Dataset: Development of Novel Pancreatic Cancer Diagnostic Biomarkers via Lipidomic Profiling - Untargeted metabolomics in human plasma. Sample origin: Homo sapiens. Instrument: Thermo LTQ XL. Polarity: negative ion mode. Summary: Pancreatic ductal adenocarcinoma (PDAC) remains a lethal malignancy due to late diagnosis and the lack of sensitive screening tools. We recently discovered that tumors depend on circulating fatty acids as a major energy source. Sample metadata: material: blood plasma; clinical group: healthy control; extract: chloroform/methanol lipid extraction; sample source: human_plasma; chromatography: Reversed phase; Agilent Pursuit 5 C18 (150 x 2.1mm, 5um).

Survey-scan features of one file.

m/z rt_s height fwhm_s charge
239.1 181 2.8e5 7 -
113.0 184 1.0e6 92 -
229.2 185 1.2e5 90 -
91.0 190 3.7e5 13 -
391.3 192 7.1e6 7 1
427.3 192 2.4e6 6 1
429.3 192 7.7e5 6 1
459.3 192 3.4e5 7 -
454.3 192 2.9e5 6 -
449.3 192 2.7e5 8 -
395.2 195 1.9e5 7 -
405.2 195 8.6e4 3 -
325.2 196 3.0e5 11 -
311.2 196 7.7e4 4 -
105.0 196 7.7e4 18 -
241.2 197 1.5e5 6 -
295.2 197 1.4e5 6 -
293.2 198 2.5e5 6 -
213.0 198 7.1e4 6 -
250.1 199 9.6e5 6 1
343.2 202 1.8e5 12 -
317.2 203 1.1e5 5 -
323.2 205 3.4e5 5 -
313.1 205 3.3e5 6 -
315.1 205 1.2e5 5 -
277.2 205 1.0e5 4 -
267.2 206 7.0e4 3 -
213.0 209 6.9e4 17 -
249.0 209 6.6e4 17 -
339.2 210 4.0e5 8 1
297.2 210 1.2e5 43 -
243.2 214 2.1e5 17 -
257.2 214 1.9e5 51 -
313.2 214 5.3e4 3 -
512.3 217 3.0e5 5 1
586.3 217 2.7e5 5 1
498.3 218 8.5e4 3 -
562.3 219 8.2e4 4 -
319.2 220 2.8e5 5 -
317.2 223 9.4e4 4 -
473.3 225 7.1e5 5 1
378.2 225 1.5e5 5 -
538.3 225 3.6e5 6 1
269.2 226 1.0e5 12 -
341.2 228 2.3e5 5 -
249.1 230 2.5e5 5 -
612.3 232 2.1e5 4 -
588.3 232 3.1e5 5 1
524.3 232 2.9e5 5 -
500.3 234 1.6e5 5 -
295.2 235 1.3e5 4 -
564.3 236 1.3e6 5 1
476.3 236 2.8e5 5 -
554.3 236 1.1e5 4 -
145.1 237 6.2e4 6 -
285.2 239 2.9e5 31 -
379.2 240 2.5e5 3 -
215.2 240 7.7e4 49 -
311.3 240 7.5e4 11 -
173.1 241 1.7e5 95 -
187.1 241 9.9e4 50 -
369.2 241 9.5e4 3 -
201.1 241 8.8e4 51 -
299.3 242 2.9e5 27 -
271.2 244 2.6e5 40 -
566.3 244 1.0e5 3 -
339.3 244 6.5e4 2 -
159.1 244 6.4e4 2 -
540.3 248 3.3e6 6 1
530.3 248 1.4e5 9 -
452.3 249 2.7e5 5 1
532.3 249 4.0e4 3 -
339.2 251 1.4e5 6 -
297.2 253 3.1e5 5 -
313.3 253 2.6e5 5 -
566.3 254 7.6e5 5 1
478.3 254 1.4e5 3 -
229.2 254 9.2e4 17 -
257.2 254 9.2e4 17 -
301.2 255 7.5e5 4 1
325.3 255 8.0e4 17 -
389.2 256 1.4e5 3 -
311.3 256 7.3e4 14 -
271.2 257 1.3e6 4 1
269.2 257 1.1e5 6 -
91.0 257 9.0e4 14 -
277.2 258 9.5e4 2 -
481.3 258 9.1e4 2 -
181.0 258 7.4e4 9 -
436.3 260 2.7e5 4 -
524.3 260 1.1e5 3 -
353.3 261 6.8e4 9 -
201.1 261 7.2e4 4 -
215.2 261 5.9e4 5 -
187.1 262 8.2e4 7 -
554.3 263 9.6e4 5 -
465.3 264 1.3e5 7 -
495.3 264 5.9e5 5 1
327.2 268 2.8e6 4 1
363.2 268 1.3e6 4 1
365.2 268 4.0e5 4 -
283.2 268 1.6e5 3 -
395.2 268 1.5e5 4 -
659.5 269 1.4e5 7 -
479.4 270 1.4e5 7 -
303.2 271 6.9e5 4 1
509.3 271 2.1e5 4 -
349.3 273 9.9e5 4 1
351.3 273 3.2e5 3 -
391.3 273 4.2e5 3 -
359.3 273 3.0e5 4 -
279.2 274 8.1e5 3 1
299.3 274 3.9e5 5 -
313.3 274 3.9e5 23 -
445.3 274 2.2e5 6 -
325.3 274 1.2e5 2 -
325.3 274 1.1e5 9 -
341.3 275 4.3e5 9 -
329.2 276 2.7e5 4 -
480.3 276 2.5e5 4 -
568.4 277 9.3e5 5 1
243.2 278 6.9e4 10 -
229.2 279 8.1e4 11 -
187.1 279 7.5e4 7 -
201.1 279 7.4e4 9 -
173.1 279 1.1e5 11 -
493.4 279 7.3e4 5 -
465.3 280 7.8e5 8 1
329.2 283 9.1e4 2 -
447.3 284 6.3e4 3 -
507.4 284 5.7e4 3 -
299.3 285 3.8e5 6 1
187.1 285 8.3e4 10 -
369.3 288 3.2e5 3 -
297.2 288 2.3e5 7 -
464.3 288 1.6e5 4 -
441.4 288 1.3e5 3 -
327.3 289 5.0e5 6 1
355.3 289 4.6e5 12 -
255.2 289 4.0e5 3 -
313.3 289 2.0e5 11 -
339.3 289 1.2e5 9 -
353.3 289 1.4e5 11 -
381.3 290 1.3e5 13 -
447.3 290 9.6e4 3 -
271.2 290 8.5e4 16 -
411.3 291 9.1e4 4 -
325.3 291 3.3e5 5 -
113.0 293 5.7e5 18 -
317.2 293 2.5e5 5 -
331.3 293 1.4e5 2 -
409.4 293 1.2e5 6 -
281.2 294 1.2e6 4 1
341.3 294 4.3e5 12 1
383.4 294 2.0e5 14 -
367.3 294 1.2e5 11 -
181.0 294 1.1e5 14 -
369.3 295 3.5e5 10 -
297.2 295 1.7e5 4 -
425.4 295 1.7e5 4 -
349.3 295 1.3e5 5 -
397.4 296 2.4e5 5 -
334.3 296 1.3e5 3 -
393.3 297 1.8e5 4 -
257.2 298 8.9e4 19 -
229.2 298 8.9e4 13 -
271.2 299 8.5e4 6 -
215.2 299 6.9e4 6 -
173.1 300 1.2e5 11 -
201.1 300 8.1e4 11 -
377.3 303 1.2e6 5 1
379.3 303 3.7e5 5 1
181.0 303 6.7e4 7 -
387.3 303 3.0e5 5 -
404.3 303 1.2e5 4 -
564.3 304 3.1e5 5 1
346.2 304 3.1e5 5 -
215.1 307 5.7e4 9 -
243.2 307 7.4e4 14 -
447.4 309 6.8e4 4 -
229.2 312 8.0e4 4 -
187.1 312 8.0e4 21 -
145.1 313 4.0e4 7 -
117.0 313 5.5e4 11 -
229.2 314 8.3e4 6 -
215.2 315 6.4e4 12 -
173.1 315 1.2e5 12 -
397.4 316 8.8e4 15 -
201.1 316 7.8e4 13 -
250.1 317 6.6e4 12 -
283.3 321 2.6e5 5 -
397.4 322 1.4e5 4 -
367.3 322 5.4e4 4 -
591.4 322 1.5e5 4 -
319.2 323 7.5e4 3 -
370.3 323 7.1e4 4 -
139.0 323 6.6e4 5 -
381.3 323 6.5e4 16 -
329.3 323 5.5e4 3 -
425.4 324 7.0e4 16 -
353.3 325 5.8e5 5 1
369.3 325 1.9e5 12 -
397.4 325 1.7e5 9 -
411.4 325 1.3e5 14 -
117.0 325 7.7e4 9 -
321.3 325 7.2e4 5 -
229.2 325 7.0e4 9 -
285.2 326 9.2e4 37 -
243.2 326 9.0e4 37 -
173.1 326 7.3e4 9 -
187.1 327 9.9e4 13 -
257.2 327 9.5e4 9 -
215.1 327 8.1e4 10 -
173.1 329 1.6e5 5 -
229.2 329 1.3e5 7 -
187.1 329 1.1e5 5 -
243.2 329 1.1e5 8 -
201.1 329 1.0e5 5 -
215.2 329 7.6e4 7 -
271.2 329 8.9e4 28 -
201.1 329 6.4e4 10 -
405.3 333 8.3e4 5 -
433.3 333 8.1e4 12 -
419.3 333 7.0e4 5 -
139.0 333 6.2e4 31 -
447.4 333 6.1e4 6 -
461.4 333 4.0e4 9 -
605.4 334 5.0e4 3 -
885.5 336 7.3e4 11 1
344.0 342 4.5e4 22 -
213.0 342 3.6e4 19 -
91.0 342 3.4e4 8 -
291.1 342 3.3e4 8 -
145.1 347 2.9e4 7 -
499.4 351 4.7e4 3 -
381.3 353 4.0e4 3 -
117.0 355 5.6e4 23 -
271.2 355 4.8e4 8 -
425.4 355 4.2e4 33 -
557.5 355 5.8e4 4 -
215.1 355 4.7e4 32 -
201.1 356 5.2e4 27 -
159.1 356 3.3e4 23 -
293.2 357 3.9e4 40 -
341.3 358 3.4e4 49 -
213.0 358 3.1e4 5 -
229.2 362 7.1e4 40 -
201.1 362 6.6e4 30 -
215.2 362 5.2e4 37 -
327.3 362 3.8e4 50 -
173.1 363 1.1e5 33 -
243.2 363 6.0e4 56 -
271.2 363 5.3e4 40 -
313.3 364 3.9e4 35 -
719.5 366 1.4e5 7 1
643.6 368 5.7e4 4 -
213.0 370 3.1e4 8 -
369.3 370 2.9e4 5 -
745.5 372 1.3e5 8 1
169.0 377 2.6e4 57 -
173.1 378 1.1e5 3 -
215.2 380 5.0e4 15 -
355.3 380 2.4e4 10 -
181.0 380 2.3e4 6 -
229.2 385 6.7e4 9 -
173.1 387 1.2e5 9 -
201.1 387 6.5e4 21 -
733.5 387 6.2e4 6 -
131.1 387 2.8e4 18 -
173.1 390 1.3e5 7 -
187.1 390 7.6e4 54 -
229.2 390 6.7e4 6 -
145.1 390 5.0e4 40 -
215.2 390 4.8e4 8 -
213.0 390 3.1e4 70 -
159.1 391 4.4e4 38 -
138.0 391 3.6e4 35 -
824.5 396 9.9e4 9 1
250.1 397 1.2e5 23 -
800.5 402 2.5e4 4 -
826.6 403 2.1e4 4 -
115.8 405 1.2e4 6 -
737.5 405 1.1e4 6 -
747.6 407 2.4e5 8 1
395.4 408 7.2e3 3 -
850.6 414 8.6e4 8 1
773.6 418 2.1e4 6 -
187.1 418 1.9e4 18 -
776.5 419 1.5e4 6 -
826.6 421 1.1e5 8 1
582.5 422 1.5e4 4 -
852.6 427 1.1e4 4 -
802.6 431 1.5e5 13 1
746.5 438 2.1e4 6 -
251.1 438 2.0e4 37 -
829.6 440 1.6e4 12 -
229.2 441 3.0e4 11 -
243.2 441 2.5e4 7 -
215.2 441 2.3e4 12 -
187.1 442 3.5e4 11 -
271.2 442 2.2e4 14 -
138.0 442 1.9e4 8 -
239.1 442 1.7e4 16 -
852.6 445 2.4e4 6 -
722.5 449 3.1e5 5 1
828.6 449 3.8e4 19 -
772.5 449 3.1e4 4 -
285.2 449 2.8e4 4 -
313.3 450 2.9e4 10 -
367.4 450 2.5e4 4 -
299.3 451 3.0e4 11 -
257.2 451 2.6e4 6 -
395.4 452 5.8e4 9 -
409.4 452 4.5e4 9 -
423.4 452 4.2e4 9 -
437.4 452 3.3e4 8 -
748.5 454 4.0e5 7 1
271.2 454 3.6e4 10 -
285.2 454 3.2e4 7 -
257.2 454 3.2e4 6 -
113.0 454 5.9e5 8 -
327.3 456 3.6e4 11 -
698.5 456 1.1e5 4 1
381.4 456 6.1e4 10 -
344.0 456 5.7e4 9 -
299.3 456 4.8e4 4 -
243.2 456 4.1e4 12 -
285.2 456 4.0e4 7 -
243.2 456 3.8e4 12 -
313.3 456 3.6e4 5 -
271.2 456 3.4e4 12 -
355.3 456 3.4e4 11 -
187.1 456 3.4e4 16 -
369.3 456 3.1e4 10 -
257.2 456 3.0e4 12 -
341.3 456 2.9e4 12 -
229.2 456 2.8e4 11 -
201.1 457 2.2e4 6 -
201.1 460 2.8e4 10 -
293.2 460 1.7e4 5 -
187.1 461 3.4e4 11 -
138.0 461 2.0e4 10 -
812.6 461 1.7e4 5 -
775.6 465 6.0e4 7 1
239.1 466 1.8e4 42 -
878.6 468 2.3e4 8 1
778.6 468 1.7e4 5 -
91.0 469 1.7e4 39 -
748.5 473 9.7e3 4 -
804.6 474 1.1e5 11 1
313.3 476 7.8e3 6 -
854.6 482 5.1e4 10 1
201.1 487 2.8e4 24 -
327.3 487 1.3e4 5 -
313.3 487 1.2e4 12 -
250.1 488 1.2e5 49 1
830.6 493 1.0e5 15 1
173.1 500 6.1e4 27 -
243.2 501 3.2e4 18 -
215.1 503 3.2e4 17 -
201.1 506 5.9e4 8 -
173.1 507 9.8e4 4 -
229.2 507 5.0e4 15 -
215.2 507 4.2e4 18 -
243.2 507 4.2e4 15 -
327.3 507 2.7e4 47 -
341.3 507 2.4e4 17 -
750.5 513 4.4e4 8 -
173.1 519 8.2e4 5 -
243.2 520 4.0e4 5 -
856.6 520 2.8e4 9 -
201.1 521 5.4e4 19 -
173.1 525 1.1e5 7 -
215.2 525 4.4e4 7 -
145.1 525 4.2e4 49 -
173.1 529 1.1e5 14 -
201.1 529 6.3e4 14 -
243.2 529 5.5e4 15 -
215.2 529 4.5e4 10 -
159.1 529 4.4e4 49 -
313.3 529 3.1e4 42 -
293.2 529 2.4e4 48 -
341.3 529 2.4e4 11 -
131.1 530 2.5e4 48 -
803.6 538 5.5e4 10 1
829.6 538 2.8e4 21 -
832.6 550 2.4e4 14 1
855.7 555 3.4e4 16 -
856.7 558 1.8e4 11 -
638.6 561 2.6e4 7 -
243.2 562 3.6e4 13 -
173.1 562 9.3e4 12 -
243.2 566 4.9e4 5 -
201.1 567 5.6e4 5 -
285.2 568 4.1e4 67 -
130.0 568 2.3e4 15 -
173.1 571 1.1e5 63 -
187.1 571 6.9e4 69 -
229.2 571 6.5e4 67 -
201.1 571 6.2e4 7 -
